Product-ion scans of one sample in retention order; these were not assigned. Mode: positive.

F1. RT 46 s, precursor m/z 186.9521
101.9627:35 114.9712:29 119.9749:53 128.9466:58 141.9587:45 142.9901:29 145.9287:58 163.9320:32 163.9661:100 181.9702:30

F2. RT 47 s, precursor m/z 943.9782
224.8822:96 466.8736:85 502.7226:57 558.7356:37 663.6750:100 670.7664:86 803.5034:56 922.9211:27

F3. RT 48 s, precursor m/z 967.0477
247.9390:4 321.9361:5 347.9939:4 677.9780:10 780.6987:4 789.9677:4 850.9401:4 922.0121:100 923.0032:22 923.0490:14

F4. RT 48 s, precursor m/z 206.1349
113.9854:15 163.9365:12 171.1266:14 188.1331:20 196.9614:4 206.1385:100

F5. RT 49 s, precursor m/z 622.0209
228.9089:8 247.9412:8 352.0135:7 391.9787:7 394.9486:7 414.9668:7 478.9721:7 514.5999:9 540.0050:12 622.0295:100

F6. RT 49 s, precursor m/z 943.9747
96.9226:24 140.0663:22 158.9652:13 390.8639:15 472.9814:9 702.9453:26 782.6022:12 863.8354:4 943.9868:100

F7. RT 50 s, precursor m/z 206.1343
141.9592:7 171.1297:8 188.1222:16 206.1382:100

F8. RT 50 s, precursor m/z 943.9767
226.0961:30 228.1187:48 557.0975:19 574.7655:14 736.0597:18 820.3351:12 821.1879:14 823.5292:10 941.0023:18 943.9842:100

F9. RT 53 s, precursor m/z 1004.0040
325.2895:20 522.7736:5 611.8340:6 656.6614:12 768.0980:25 796.7208:18 943.9910:100 944.2283:10 944.9837:40 946.1089:5

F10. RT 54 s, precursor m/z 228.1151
90.9782:28 101.9627:13 163.9400:34 184.0033:24 186.0552:25 186.9510:23 228.1186:100

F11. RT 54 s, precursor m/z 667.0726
254.9276:11 269.9383:27 285.9520:14 354.9542:19 393.9718:16 465.9819:14 622.0381:100 622.9880:10 623.0367:28 623.0808:23

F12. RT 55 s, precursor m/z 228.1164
116.0811:21 128.9504:18 145.9282:12 164.0654:4 186.9571:27 188.9652:20 228.1188:100

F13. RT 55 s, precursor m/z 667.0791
291.9315:7 353.9557:9 413.9771:8 427.0926:7 435.9892:10 469.7060:7 540.0037:7 622.0217:100 623.0323:25 623.2451:7

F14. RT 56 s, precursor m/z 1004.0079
82.9463:9 228.1175:10 416.9868:9 740.1343:9 783.0432:8 941.4854:8 943.9942:100 944.2023:8 944.9976:11 945.0395:11

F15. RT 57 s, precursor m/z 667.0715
205.9868:10 227.9253:13 228.1176:9 447.0678:8 459.9919:8 468.1274:9 484.9920:11 622.0263:100 623.0348:16 627.8474:9

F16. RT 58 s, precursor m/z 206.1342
76.0764:11 145.9318:10 170.1092:9 171.1224:13 188.1263:38 189.0857:10 189.1293:8 206.1375:100

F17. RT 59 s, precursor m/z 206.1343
76.0720:7 102.0551:13 123.1125:3 158.9554:1 170.1228:6 186.9565:8 188.1282:15 203.8720:5 206.1375:100

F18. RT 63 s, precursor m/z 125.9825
79.0536:44 84.9528:37 88.0245:88 97.0059:79 98.0583:20 101.0812:18 102.9697:67 121.9712:43 125.9839:100

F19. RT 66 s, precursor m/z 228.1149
145.9253:100 161.0705:17 181.0281:58 186.9544:57 200.9685:75

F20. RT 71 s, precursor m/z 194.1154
83.0822:13 129.9760:17 153.0430:19 164.9825:21 174.9637:16 176.9764:22 178.1157:6 194.1182:100

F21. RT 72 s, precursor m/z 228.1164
128.9499:76 129.9513:65 181.9481:61 186.9572:62 209.1509:100

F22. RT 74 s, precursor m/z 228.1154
145.9298:100 149.0641:52 159.9674:62 182.9874:47 186.9551:88 187.9659:63 204.9658:57 210.9539:41

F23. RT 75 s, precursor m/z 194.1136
130.9612:10 150.8175:2 151.9809:16 155.0081:12 165.0941:11 194.1175:100

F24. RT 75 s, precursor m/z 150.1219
91.0584:7 119.0817:16 131.9251:14 150.1243:100

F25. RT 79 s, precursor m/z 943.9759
296.8201:100 427.9184:92 430.8781:79 460.9419:58 521.7258:78 534.7307:67 548.7393:86 657.0717:51 676.7455:96 816.5375:76

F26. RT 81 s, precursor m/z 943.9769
350.8799:47 433.1535:96 457.9142:100 667.8606:29 684.6108:63

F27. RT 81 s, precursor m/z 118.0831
100.0257:23 118.0856:100

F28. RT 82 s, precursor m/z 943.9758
107.1039:42 209.0940:90 282.1395:69 675.9739:99 677.7471:100 689.9536:55 690.9675:76 816.6187:82 928.1000:24

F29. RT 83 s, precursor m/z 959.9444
380.7695:38 556.9730:60 705.9903:57 798.0325:38 830.7305:12 839.3362:100 957.9747:38

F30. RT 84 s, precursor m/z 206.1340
170.1162:16 188.1107:8 206.1375:100

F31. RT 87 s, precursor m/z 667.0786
283.8436:10 381.6805:8 391.9723:13 421.9574:9 454.9583:9 455.9777:16 545.0612:8 558.0150:11 622.0276:100 623.0294:19

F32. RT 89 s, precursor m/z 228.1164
128.9527:8 130.0866:13 176.9644:5 186.9660:12 204.9883:2 209.1943:8 211.1011:5 228.1173:100

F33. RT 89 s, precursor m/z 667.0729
172.8825:6 274.9244:15 287.9534:12 289.9417:6 311.9434:7 457.9819:13 558.0149:7 622.0343:100 623.0364:7 623.0903:8

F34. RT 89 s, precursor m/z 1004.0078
545.9868:16 552.3598:12 609.8344:14 850.1681:14 943.9923:100 944.1452:23 945.0007:26 949.7859:11 958.3235:11 959.9914:12

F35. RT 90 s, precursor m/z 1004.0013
181.0769:19 228.1180:13 549.9084:11 653.7846:11 766.6952:13 922.0144:8 943.9940:100 945.0099:22 945.9107:10 945.9869:13

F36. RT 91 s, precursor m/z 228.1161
85.0915:16 145.9540:29 146.0185:8 163.9359:21 186.9525:45 193.1203:18 209.1842:12 211.8546:6 228.1199:100

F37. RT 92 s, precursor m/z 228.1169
143.0077:11 209.1852:10 228.1196:100

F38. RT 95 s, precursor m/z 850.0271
226.0981:48 324.8823:20 340.9194:30 426.8475:23 439.7937:19 544.0900:23 554.6954:21 578.1547:31 807.9976:100 808.0917:21

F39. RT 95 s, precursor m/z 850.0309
157.1364:22 229.9197:23 359.9455:26 445.3470:32 481.9874:19 543.9368:29 619.8007:34 807.9966:100 809.0021:32 850.0344:63

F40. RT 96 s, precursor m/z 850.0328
227.1146:15 228.1225:14 563.9785:14 589.9460:15 719.8757:19 740.6010:15 808.0010:100 808.9893:25 809.0283:15 850.0393:67

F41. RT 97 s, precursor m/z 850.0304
269.9415:14 339.9393:12 431.9493:14 517.9835:12 543.9476:23 601.1476:11 648.9331:12 659.3801:17 807.9995:100 809.0160:15

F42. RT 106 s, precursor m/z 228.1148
86.0930:36 89.0587:13 186.9569:100 190.9564:26 226.1015:18

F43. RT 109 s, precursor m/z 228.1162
93.0646:14 142.9621:9 186.9541:21 187.0863:9 199.0155:9 228.1201:100

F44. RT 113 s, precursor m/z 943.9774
228.1092:82 290.8225:90 324.0744:49 688.5543:79 742.9177:75 880.8343:100 885.8362:79 885.9700:94

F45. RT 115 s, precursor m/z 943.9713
253.0338:75 306.8127:72 369.7519:72 509.0997:75 728.1324:74 791.5888:58 817.7781:45 839.9599:44 879.0580:21 941.5173:100

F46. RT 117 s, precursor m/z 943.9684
228.1163:67 300.9709:68 312.9051:40 474.7524:61 502.7339:39 572.6497:67 706.3252:35 820.5942:100

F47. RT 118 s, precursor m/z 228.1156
111.1326:86 145.9262:72 186.9574:100 209.1450:76

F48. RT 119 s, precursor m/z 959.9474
226.1165:84 228.1295:83 446.7761:94 480.9885:84 508.8264:66 660.0599:100 742.8347:70 804.5775:73 813.7291:95 956.9222:76

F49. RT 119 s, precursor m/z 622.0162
227.9288:56 267.9452:41 270.9492:22 274.9327:25 329.9635:29 336.9601:29 350.9948:31 352.0301:22 477.9902:26 540.0111:100

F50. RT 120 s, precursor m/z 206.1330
76.0759:82 170.1143:28 188.1261:100

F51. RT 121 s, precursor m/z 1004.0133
226.9855:17 299.0833:31 428.8969:13 499.7393:15 545.8203:12 759.7630:16 780.7708:14 943.9904:100 944.0906:34 944.9998:20

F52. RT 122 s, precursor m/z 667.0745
248.9182:10 266.9323:10 268.9892:15 342.9407:12 349.9596:12 377.0258:16 530.8801:11 573.1742:11 622.0310:100 629.5340:14

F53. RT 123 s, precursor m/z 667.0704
208.0910:10 258.9801:9 289.9453:11 478.0114:20 479.3777:10 540.0219:9 558.8500:10 622.0249:100 622.9864:10 623.0546:9

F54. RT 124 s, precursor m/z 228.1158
100.9739:16 155.0971:7 185.9226:12 185.9738:19 193.1547:15 204.9718:18 228.1192:100

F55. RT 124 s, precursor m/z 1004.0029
203.1714:14 208.0921:20 370.8913:13 440.8114:15 651.7878:17 851.8607:11 943.9860:100 944.9833:34 947.0596:15 986.0219:10

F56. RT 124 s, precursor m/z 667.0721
247.9438:15 334.9680:13 393.9765:15 449.2574:13 459.8787:12 477.9810:19 555.6087:12 605.3849:15 622.0278:100 624.1425:14

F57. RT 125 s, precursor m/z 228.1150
171.0769:15 204.9630:21 209.1891:7 228.1183:100

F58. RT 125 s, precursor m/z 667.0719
250.9117:9 265.9416:9 276.9019:9 352.9361:9 395.9641:11 454.9753:8 540.0001:9 622.0254:100 623.0415:22 624.0214:8

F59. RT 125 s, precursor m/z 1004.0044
241.0432:23 325.2441:13 359.9903:20 398.7137:17 430.9021:20 629.8130:15 924.0225:13 943.9952:100 944.9949:17 970.7971:15

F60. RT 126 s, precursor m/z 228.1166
133.9695:16 163.9375:3 168.0739:17 186.9522:8 228.1191:100

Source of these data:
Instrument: maXis
Run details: run type: blank
Project: skin swabs
Repository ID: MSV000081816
